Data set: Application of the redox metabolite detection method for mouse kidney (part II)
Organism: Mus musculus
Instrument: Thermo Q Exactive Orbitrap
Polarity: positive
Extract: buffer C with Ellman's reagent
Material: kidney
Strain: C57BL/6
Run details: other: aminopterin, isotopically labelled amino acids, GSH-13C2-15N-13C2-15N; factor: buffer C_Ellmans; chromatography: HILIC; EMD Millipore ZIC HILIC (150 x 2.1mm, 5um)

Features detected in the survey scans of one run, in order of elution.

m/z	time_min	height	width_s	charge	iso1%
310.113	10.05	3.5e5	13	-	-
246.156	10.05	3.0e5	28	-	-
468.017	10.05	2.6e5	15	-	-
516.426	10.05	2.2e5	191	-	-
336.140	10.05	2.1e5	15	-	-
275.160	10.05	2.0e5	15	-	-
237.108	10.05	1.7e5	49	-	-
482.198	10.05	1.7e5	15	-	-
253.008	10.05	1.6e5	15	-	-
472.001	10.05	1.5e5	16	-	-
497.057	10.05	1.3e5	8	-	-
855.066	10.05	1.3e5	7	-	-
339.070	10.05	1.3e5	15	-	-
293.098	10.05	1.2e5	25	-	-
272.124	10.05	1.2e5	10	-	-
358.122	10.05	1.1e5	17	-	-
813.684	10.05	1.0e5	34	-	-
506.014	10.05	1.0e5	12	-	-
519.039	10.05	9.9e4	9	-	-
464.374	10.05	9.8e4	56	-	-
243.109	10.05	9.5e4	12	-	-
458.081	10.05	7.3e4	9	-	-
246.145	10.05	6.9e4	9	-	-
183.149	10.05	6.4e4	52	-	-
89.060	10.05	5.1e4	8	-	-
250.092	10.08	4.8e5	22	-	-
164.055	10.08	3.6e5	14	-	-
238.092	10.08	2.3e5	16	-	-
97.029	10.08	1.4e5	20	-	-
302.182	10.08	1.0e5	12	-	-
642.033	10.08	9.9e4	12	-	-
302.063	10.08	9.7e4	22	-	-
297.034	10.08	7.8e4	12	-	-
168.065	10.08	7.6e4	11	-	-
308.127	10.08	7.1e4	9	-	-
192.168	10.08	6.5e4	56	-	-
226.097	10.08	6.2e4	14	-	-
130.086	10.08	5.6e4	14	-	-
212.043	10.12	6.2e5	13	-	-
347.025	10.12	5.3e5	15	1	9
337.079	10.12	4.9e5	14	-	-
249.063	10.12	4.7e5	13	-	-
360.150	10.12	3.2e5	26	-	-
322.066	10.12	3.2e5	13	-	-
202.107	10.12	2.7e5	13	-	-
138.055	10.12	2.2e5	15	-	-
277.116	10.12	2.0e5	13	-	-
307.150	10.12	1.3e5	19	-	-
342.070	10.12	1.3e5	9	-	-
559.096	10.12	1.2e5	13	-	-
216.098	10.12	9.9e4	12	-	-
284.053	10.12	9.2e4	23	-	-
224.076	10.12	9.0e4	17	-	-
213.016	10.12	8.5e4	9	-	-
373.173	10.12	7.5e4	9	-	-
293.134	10.12	7.3e4	9	-	-
148.080	10.12	6.5e4	13	-	-
115.964	10.12	6.4e4	13	-	-
365.105	10.16	4.6e5	30	-	-
348.213	10.16	3.7e5	15	-	-
298.101	10.16	3.3e5	11	-	-
281.149	10.16	3.0e5	15	-	-
284.197	10.16	2.9e5	131	-	-
228.196	10.16	2.8e5	468	-	-
345.142	10.16	2.7e5	13	-	-
84.044	10.16	2.4e5	17	-	-
188.055	10.16	2.2e5	13	-	-
228.071	10.16	2.1e5	17	-	-
288.155	10.16	1.8e5	15	-	-
112.050	10.16	1.7e5	15	-	-
256.102	10.16	1.6e5	15	-	-
544.458	10.16	1.5e5	114	-	-
405.010	10.16	1.4e5	13	-	-
422.036	10.16	1.4e5	11	-	-
320.109	10.16	1.3e5	13	-	-
625.116	10.16	1.1e5	13	-	-
242.079	10.16	8.6e4	11	-	-
146.045	10.16	7.7e4	13	-	-
314.075	10.16	7.6e4	9	-	-
206.079	10.16	7.2e4	9	-	-
270.982	10.16	6.0e4	20	-	-
511.097	10.19	5.1e5	13	-	-
245.061	10.19	4.6e5	13	-	-
357.123	10.19	3.6e5	20	-	-
652.053	10.19	2.9e5	15	-	-
428.176	10.19	2.4e5	15	-	-
615.155	10.19	1.9e5	11	-	-
174.998	10.19	1.6e5	26	-	-
171.005	10.19	1.3e5	11	-	-
142.050	10.19	1.1e5	15	-	-
227.064	10.19	1.1e5	13	-	-
324.059	10.19	1.1e5	13	-	-
228.018	10.19	9.6e4	22	-	-
286.176	10.19	8.5e4	9	-	-
172.072	10.19	7.5e4	11	-	-
360.061	10.19	6.2e4	9	-	-
210.007	10.19	6.1e4	9	-	-
332.045	10.19	5.9e4	11	-	-
392.288	10.19	5.8e4	39	-	-
245.562	10.19	5.2e4	9	-	-
206.067	10.19	4.8e4	9	-	-
320.034	10.23	3.1e5	17	-	-
256.094	10.23	2.7e5	35	-	-
282.118	10.23	2.5e5	15	-	-
305.145	10.23	2.1e5	13	-	-
260.053	10.23	1.7e5	13	-	-
357.081	10.23	1.6e5	11	-	-
248.124	10.23	1.1e5	22	-	-
333.202	10.23	1.1e5	11	-	-
304.107	10.23	1.0e5	15	-	-
235.056	10.23	9.2e4	22	-	-
330.202	10.23	9.0e4	11	-	-
144.987	10.23	8.8e4	24	-	-
208.191	10.23	8.3e4	61	-	-
214.969	10.23	8.3e4	9	-	-
358.209	10.23	8.0e4	20	-	-
336.008	10.23	7.9e4	9	-	-
288.119	10.23	7.8e4	17	-	-
385.147	10.23	7.6e4	9	-	-
441.019	10.23	7.3e4	11	-	-
294.227	10.23	5.1e4	11	-	-
183.087	10.23	4.7e4	9	-	-
255.064	10.27	6.7e5	15	-	-
126.103	10.27	6.6e5	28	1	8
233.027	10.27	6.3e5	20	-	-
255.009	10.27	5.9e5	22	-	-
450.158	10.27	2.9e5	15	-	-
236.998	10.27	2.2e5	24	-	-
367.121	10.27	1.9e5	28	-	-
156.987	10.27	1.9e5	26	-	-
231.011	10.27	1.9e5	15	-	-
451.008	10.27	1.7e5	25	-	-
277.046	10.27	1.4e5	13	-	-
469.018	10.27	1.3e5	23	-	-
300.167	10.27	9.4e4	17	-	-
371.229	10.27	9.4e4	11	-	-
382.990	10.27	8.7e4	15	-	-
367.012	10.27	7.4e4	9	-	-
301.150	10.27	7.0e4	9	-	-
275.087	10.27	6.9e4	11	-	-
193.008	10.27	6.1e4	17	-	-
337.088	10.27	5.9e4	13	-	-
322.077	10.27	5.7e4	13	-	-
212.212	10.27	4.7e4	9	-	-
175.083	10.30	6.0e5	20	-	-
231.097	10.30	4.4e5	15	-	-
484.112	10.30	3.8e5	17	-	-
303.166	10.30	2.2e5	17	-	-
451.240	10.30	1.8e5	17	-	-
245.074	10.30	1.2e5	15	-	-
213.048	10.30	1.2e5	20	-	-
332.156	10.30	1.0e5	11	-	-
276.155	10.30	8.4e4	13	-	-
295.150	10.30	6.7e4	13	-	-
528.162	10.30	6.3e4	17	-	-
286.095	10.30	6.3e4	17	-	-
109.076	10.30	5.2e4	13	-	-
262.103	10.34	5.4e5	26	1	11
318.130	10.34	1.5e5	22	-	-
206.114	10.34	1.2e5	15	-	-
439.142	10.34	8.9e4	13	-	-
267.134	10.34	8.5e4	15	-	-
375.224	10.34	8.2e4	13	-	-
376.172	10.34	7.1e4	9	-	-
300.192	10.37	4.0e5	15	1	17
321.129	10.37	3.2e5	20	-	-
527.159	10.37	2.6e5	26	-	-
332.145	10.37	1.5e5	17	-	-
449.014	10.37	1.1e5	9	-	-
585.047	10.37	1.0e5	9	-	-
324.192	10.37	8.8e4	11	-	-
274.103	10.37	7.3e4	11	-	-
230.027	10.37	5.8e4	26	-	-
185.165	10.37	4.9e4	11	-	-
285.156	10.41	6.5e5	15	1	13
233.149	10.41	4.8e5	15	-	-
263.013	10.41	4.8e5	11	-	-
290.085	10.41	2.5e5	13	-	-
337.160	10.41	2.3e5	15	-	-
697.102	10.41	2.1e5	11	-	-
393.018	10.41	2.1e5	11	-	-
427.032	10.41	1.4e5	15	-	-
233.042	10.41	1.4e5	13	-	-
287.135	10.41	1.4e5	13	-	-
436.143	10.41	1.3e5	9	-	-
176.165	10.41	1.2e5	24	-	-
278.987	10.41	1.2e5	11	-	-
387.010	10.41	1.2e5	11	-	-
291.155	10.41	1.1e5	13	-	-
275.171	10.41	1.1e5	11	-	-
231.026	10.41	1.0e5	13	-	-
253.008	10.41	9.9e4	22	-	-
89.107	10.41	9.3e4	24	-	-
271.140	10.41	7.5e4	17	-	-
214.032	10.41	6.9e4	17	-	-
239.149	10.41	5.8e4	22	-	-
115.964	10.41	5.7e4	13	-	-
123.117	10.41	5.7e4	11	-	-
287.221	10.41	5.5e4	11	-	-
399.347	10.41	5.1e4	33	-	-
